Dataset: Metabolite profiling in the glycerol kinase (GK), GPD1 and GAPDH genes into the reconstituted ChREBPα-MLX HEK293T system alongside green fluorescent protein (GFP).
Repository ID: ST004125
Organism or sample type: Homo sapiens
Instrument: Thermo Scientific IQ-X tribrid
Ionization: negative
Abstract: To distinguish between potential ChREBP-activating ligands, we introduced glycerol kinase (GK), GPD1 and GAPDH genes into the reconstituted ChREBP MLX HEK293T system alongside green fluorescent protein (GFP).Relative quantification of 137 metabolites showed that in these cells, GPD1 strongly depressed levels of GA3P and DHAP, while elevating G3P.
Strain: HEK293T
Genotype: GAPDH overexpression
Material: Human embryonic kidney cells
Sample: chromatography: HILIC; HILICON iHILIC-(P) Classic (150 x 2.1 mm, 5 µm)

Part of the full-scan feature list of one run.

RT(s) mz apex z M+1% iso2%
425 232.082 2.6e4 - - -
425 193.035 1.9e4 - - -
425 218.067 1.9e4 - - -
425 185.057 1.8e4 - - -
425 334.081 1.5e4 - - -
427 200.056 1.4e5 1 10 -
427 243.027 4.6e4 - - -
427 204.033 3.3e4 - - -
427 215.042 1.9e4 - - -
427 242.052 1.4e4 - - -
427 215.020 1.3e4 - - -
428 175.061 6.8e4 - - -
428 166.054 4.4e4 - - -
428 208.934 2.9e4 - - -
428 376.136 2.0e4 - - -
428 211.082 1.3e4 - - -
430 267.072 8.8e4 1 10 -
430 237.055 8.5e4 1 8 -
430 547.169 4.4e4 1 20 -
430 347.075 4.2e4 - - -
430 229.029 3.3e4 - - -
430 185.039 3.0e4 - - -
430 283.030 2.8e4 - - -
430 311.099 2.7e4 - - -
430 278.981 2.7e4 - - -
430 141.049 2.7e4 - - -
430 181.014 2.5e4 - - -
430 511.117 2.4e4 - - -
430 361.007 2.3e4 - - -
430 305.099 2.2e4 - - -
430 194.906 2.1e4 - - -
430 215.045 1.8e4 - - -
430 293.010 1.6e4 - - -
430 436.113 1.6e4 - - -
430 94.983 1.5e4 - - -
430 228.064 1.5e4 - - -
430 196.073 1.3e4 - - -
430 263.070 1.2e4 - - -
431 366.109 1.2e5 - - -
431 432.129 1.1e5 1 15 -
431 217.083 6.7e4 1 9 -
431 495.164 6.5e4 1 17 -
431 403.555 5.9e4 2 31 -
431 808.118 3.8e4 1 31 -
431 305.064 3.5e4 - - -
431 280.104 2.9e4 - - -
431 578.187 2.5e4 - - -
431 269.088 2.4e4 - - -
431 222.062 1.7e4 - - -
431 494.167 1.5e4 - - -
431 324.123 1.5e4 - - -
431 458.114 1.4e4 - - -
431 263.125 1.4e4 - - -
431 189.088 1.3e4 - - -
431 286.104 1.3e4 - - -
433 202.072 1.1e5 1 7 -
433 348.106 9.2e4 - - -
433 265.148 9.2e4 1 15 -
433 259.057 8.0e4 - - -
433 310.114 4.8e4 - - -
433 424.126 4.5e4 - - -
433 180.087 3.5e4 - - -
433 95.014 2.3e4 - - -
433 416.141 2.2e4 - - -
433 379.105 1.8e4 - - -
433 361.092 1.7e4 - - -
433 246.020 1.7e4 - - -
434 117.019 1.4e5 - - -
434 594.182 7.4e4 1 21 -
434 275.088 6.9e4 - - -
434 145.051 5.4e4 - - -
434 85.029 5.4e4 - - -
434 192.087 4.2e4 - - -
434 474.109 3.1e4 - - -
434 473.162 2.3e4 - - -
434 125.024 1.5e4 - - -
434 219.051 1.5e4 - - -
436 324.087 7.1e4 - - -
436 212.086 2.5e4 - - -
437 573.127 1.0e5 - - -
437 151.013 9.2e4 - - -
437 73.029 6.4e4 - - -
437 303.032 4.6e4 - - -
437 611.083 4.0e4 - - -
437 71.515 2.7e4 - - -
437 71.516 2.5e4 - - -
437 595.109 1.9e4 - - -
437 344.110 1.8e4 - - -
437 203.104 1.8e4 - - -
437 302.055 1.7e4 - - -
437 100.986 1.6e4 - - -
437 201.040 1.6e4 - - -
437 96.045 1.4e4 - - -
437 248.023 1.3e4 - - -
439 191.020 9.4e4 - - -
439 237.124 9.2e4 1 12 -
439 250.093 8.1e4 - - -
439 116.960 7.6e4 - - -
439 266.088 7.2e4 - - -
439 80.965 6.8e4 - - -
439 282.065 6.6e4 - - -
439 175.061 6.5e4 - - -
439 134.895 6.2e4 - - -
439 75.009 5.3e4 - - -
439 172.958 3.9e4 - - -
439 249.109 3.9e4 - - -
439 275.054 3.8e4 - - -
439 203.056 3.5e4 - - -
439 111.009 3.0e4 - - -
439 170.997 2.9e4 - - -
439 343.091 2.4e4 - - -
439 103.999 2.2e4 - - -
439 116.928 2.2e4 - - -
439 140.072 2.2e4 - - -
439 307.034 2.0e4 - - -
439 268.104 2.0e4 - - -
439 119.976 1.9e4 - - -
439 192.018 1.8e4 - - -
439 272.150 1.7e4 - - -
439 327.181 1.5e4 - - -
439 239.140 1.5e4 - - -
439 170.082 1.4e4 - - -
439 172.098 1.3e4 - - -
439 305.045 1.3e4 - - -
439 176.843 1.3e4 - - -
439 308.186 1.3e4 - - -
439 78.967 1.2e4 - - -
440 200.056 1.9e5 - - -
440 98.967 1.5e5 - - -
440 331.555 1.3e5 2 26 -
440 95.980 7.6e4 - - -
440 137.036 7.3e4 - - -
440 121.029 7.0e4 - - -
440 260.023 6.2e4 - - -
440 245.078 5.9e4 - - -
440 265.019 5.7e4 - - -
440 174.077 5.5e4 - - -
440 93.046 4.9e4 - - -
440 72.009 4.8e4 - - -
440 155.059 4.8e4 - - -
440 132.868 4.0e4 - - -
440 103.040 3.8e4 - - -
440 291.083 3.6e4 - - -
440 73.791 3.5e4 - - -
440 123.902 3.4e4 - - -
440 241.012 3.3e4 - - -
440 323.087 3.3e4 - - -
440 110.072 3.1e4 - - -
440 310.126 2.9e4 - - -
440 203.067 2.9e4 - - -
440 365.051 2.7e4 - - -
440 177.040 2.7e4 - - -
440 343.995 2.6e4 - - -
440 136.052 2.5e4 - - -
440 171.066 2.5e4 - - -
440 702.073 2.4e4 - - -
440 77.970 2.4e4 - - -
440 116.900 2.3e4 - - -
440 391.147 2.2e4 - - -
440 73.792 2.0e4 - - -
440 123.056 1.9e4 - - -
440 88.259 1.8e4 - - -
440 686.099 1.8e4 - - -
440 87.822 1.7e4 - - -
440 366.049 1.6e4 - - -
440 125.900 1.5e4 - - -
440 227.067 1.5e4 - - -
440 149.994 1.5e4 - - -
440 309.171 1.4e4 - - -
440 108.057 1.4e4 - - -
440 103.004 1.4e4 - - -
440 128.072 1.3e4 - - -
440 293.176 1.2e4 - - -
440 197.097 1.2e4 - - -
442 143.035 1.5e5 1 7 -
442 168.018 6.9e4 - - -
442 87.045 6.3e4 - - -
442 185.057 4.9e4 - - -
442 927.258 3.9e4 - - -
442 152.044 3.9e4 - - -
442 117.056 2.9e4 - - -
442 245.126 2.4e4 - - -
442 295.093 2.1e4 - - -
442 543.162 1.4e4 - - -
442 357.154 1.4e4 - - -
443 299.087 1.2e5 - - -
445 649.304 1.9e5 1 20 -
445 261.132 1.5e5 - - -
445 376.101 1.1e5 1 12 -
445 392.201 8.8e4 - - -
445 131.059 7.6e4 - - -
445 283.114 7.3e4 - - -
445 518.234 6.7e4 - - -
445 166.039 5.7e4 - - -
445 97.028 4.2e4 - - -
445 158.057 2.3e4 - - -
445 114.067 1.7e4 - - -
445 556.189 1.5e4 - - -
445 168.036 1.3e4 - - -
445 341.150 1.3e4 - - -
446 644.267 1.9e5 1 22 -
446 775.337 1.3e5 - - -
446 217.119 9.2e4 - - -
446 627.254 8.3e4 - - -
446 411.165 7.1e4 1 14 -
446 409.105 5.3e4 - - -
446 345.143 4.0e4 - - -
446 277.038 4.0e4 - - -
446 239.082 3.8e4 - - -
446 324.093 3.3e4 - - -
446 293.099 3.1e4 - - -
446 261.064 3.0e4 - - -
446 554.211 2.2e4 - - -
446 230.019 2.1e4 - - -
446 96.791 1.5e4 - - -
446 132.041 1.5e4 - - -
448 368.088 1.6e5 1 9 -
448 226.049 1.3e5 - - -
448 603.158 1.3e5 1 22 -
448 753.287 1.1e5 - - -
448 622.218 1.0e5 - - -
448 125.001 9.1e4 - - -
448 145.051 7.4e4 - - -
448 152.996 7.2e4 - - -
448 302.101 6.0e4 - - -
448 316.116 4.2e4 - - -
448 442.125 4.2e4 - - -
448 901.370 3.8e4 - - -
448 130.069 3.3e4 - - -
448 181.027 2.2e4 - - -
448 208.962 1.9e4 - - -
448 213.017 1.8e4 - - -
448 241.072 1.4e4 - - -
448 167.011 1.4e4 - - -
449 257.078 7.0e4 - - -
449 384.154 6.4e4 1 17 -
449 104.035 4.1e4 - - -
449 381.110 3.7e4 - - -
449 133.014 1.8e4 - - -
451 275.088 1.8e5 1 11 -
451 144.067 1.5e5 - - -
451 129.039 1.1e5 - - -
451 563.179 3.5e4 - - -
451 445.159 1.9e4 - - -
452 402.164 9.9e4 - - -
452 152.534 4.1e4 - - -
452 189.054 1.7e4 - - -
454 128.029 4.3e4 - - -
454 324.087 1.9e4 - - -
454 272.089 1.5e4 - - -
455 89.027 1.6e5 - - -
455 146.054 1.5e5 - - -
455 98.025 1.4e5 - - -
455 115.051 6.2e4 - - -
455 329.087 4.6e4 - - -
455 315.069 3.6e4 - - -
455 96.977 3.6e4 - - -
455 126.056 3.5e4 - - -
455 344.032 3.3e4 - - -
455 77.970 2.9e4 - - -
455 328.058 2.3e4 - - -
455 261.028 1.5e4 - - -
455 421.158 1.5e4 - - -
456 147.043 1.9e5 - - -
456 315.081 1.8e5 - - -
456 330.071 1.3e5 1 13 -
456 125.036 1.2e5 - - -
456 80.965 1.2e5 - - -
456 101.072 1.2e5 - - -
456 84.045 1.1e5 - - -
456 314.097 8.6e4 - - -
456 204.051 8.5e4 - - -
456 129.019 6.1e4 - - -
456 187.072 5.6e4 - - -
456 100.040 5.5e4 - - -
456 712.138 5.3e4 1 52 -
456 85.004 5.1e4 - - -
456 75.009 5.1e4 - - -
456 86.025 3.9e4 - - -
456 111.020 3.5e4 - - -
456 250.093 3.4e4 - - -
456 129.032 3.0e4 - - -
456 145.580 2.8e4 - - -
456 369.010 2.7e4 - - -
456 91.040 2.3e4 - - -
456 94.982 2.2e4 - - -
456 353.037 2.0e4 - - -
456 144.601 1.8e4 - - -
456 103.053 1.8e4 - - -
456 232.059 1.6e4 - - -
456 357.133 1.5e4 - - -
456 137.024 1.5e4 - - -
456 100.004 1.2e4 - - -
458 87.009 1.5e5 - - -
458 184.002 9.2e4 - - -
458 82.030 7.6e4 - - -
458 85.029 5.8e4 - - -
458 95.025 5.2e4 - - -
458 222.044 5.2e4 - - -
458 115.040 4.7e4 - - -
458 97.041 4.5e4 - - -
458 314.085 4.0e4 - - -
458 99.056 4.0e4 - - -
458 146.514 3.3e4 - - -
458 135.045 3.1e4 - - -
458 118.992 3.0e4 - - -
458 110.025 2.7e4 - - -
458 94.030 2.5e4 - - -
458 313.113 2.0e4 - - -
458 105.019 1.9e4 - - -
458 171.066 1.7e4 - - -
458 83.014 1.6e4 - - -
458 162.041 1.6e4 - - -
458 116.025 1.6e4 - - -
458 123.020 1.4e4 - - -
459 98.025 1.9e5 1 6 -
459 98.967 1.4e5 - - -
459 105.002 1.0e5 - - -
459 183.018 5.9e4 - - -
459 168.028 5.2e4 - - -
459 126.031 4.8e4 - - -
459 88.004 4.7e4 - - -
459 156.066 4.1e4 - - -
459 265.148 3.5e4 - - -
459 434.123 3.4e4 - - -
459 167.044 3.0e4 - - -
459 84.009 3.0e4 - - -
459 122.025 3.0e4 - - -
459 72.009 2.8e4 - - -
459 831.136 2.7e4 - - -
459 93.035 2.6e4 - - -
459 94.984 2.5e4 - - -
459 123.045 2.2e4 - - -
459 265.083 1.9e4 - - -
459 131.090 1.9e4 - - -
459 78.967 1.9e4 - - -
459 116.900 1.8e4 - - -
459 157.123 1.4e4 - - -
461 808.170 2.0e5 - - -
461 96.009 1.4e5 - - -
461 145.014 1.2e5 - - -
461 73.567 7.3e4 - - -
461 847.110 6.8e4 - - -
461 177.040 6.2e4 - - -
461 994.157 5.8e4 - - -
461 191.056 5.6e4 - - -
461 698.078 4.6e4 - - -
461 687.106 3.7e4 - - -
461 576.030 2.8e4 - - -
461 209.012 2.4e4 - - -
461 335.075 2.0e4 - - -
461 73.679 1.6e4 - - -
461 760.078 1.5e4 - - -
461 140.047 1.4e4 - - -
462 247.039 3.6e4 - - -
462 159.030 3.6e4 - - -
462 662.603 2.4e4 - - -
462 291.083 1.8e4 - - -
462 558.064 1.8e4 - - -
462 408.011 1.7e4 - - -
464 578.009 4.2e4 1 17 -
464 175.037 2.1e4 - - -
464 787.116 1.5e4 - - -
465 193.018 1.9e4 - - -
465 471.105 1.5e4 - - -
467 837.149 1.4e5 1 35 -
467 795.138 4.1e4 1 35 -
467 715.101 2.3e4 - - -
467 412.031 1.8e4 - - -
467 174.064 1.3e4 - - -
468 175.038 9.3e4 - - -
468 211.997 5.1e4 - - -
468 387.045 4.4e4 - - -
468 196.023 2.4e4 - - -
468 448.168 2.0e4 - - -
468 875.104 1.9e4 1 36 -
468 371.071 1.8e4 - - -
468 196.072 1.4e4 - - -
470 70.030 3.0e4 - - -
470 169.986 2.2e4 - - -
470 345.034 1.8e4 - - -
470 154.012 1.6e4 - - -
471 71.014 1.0e5 - - -
471 75.028 7.0e4 - - -
471 96.993 5.1e4 - - -
471 72.009 3.2e4 - - -
471 84.045 3.2e4 - - -
471 213.017 3.0e4 - - -
471 87.045 2.9e4 - - -
471 116.900 2.2e4 - - -
471 173.434 1.5e4 - - -
471 174.649 1.5e4 - - -
471 273.966 1.3e4 - - -
471 143.071 1.3e4 - - -
471 100.986 1.2e4 - - -
473 131.035 1.2e5 1 11 -
473 130.053 2.2e4 - - -
474 102.020 1.4e5 1 3 -
474 247.093 1.1e5 - - -
474 173.009 1.0e5 - - -
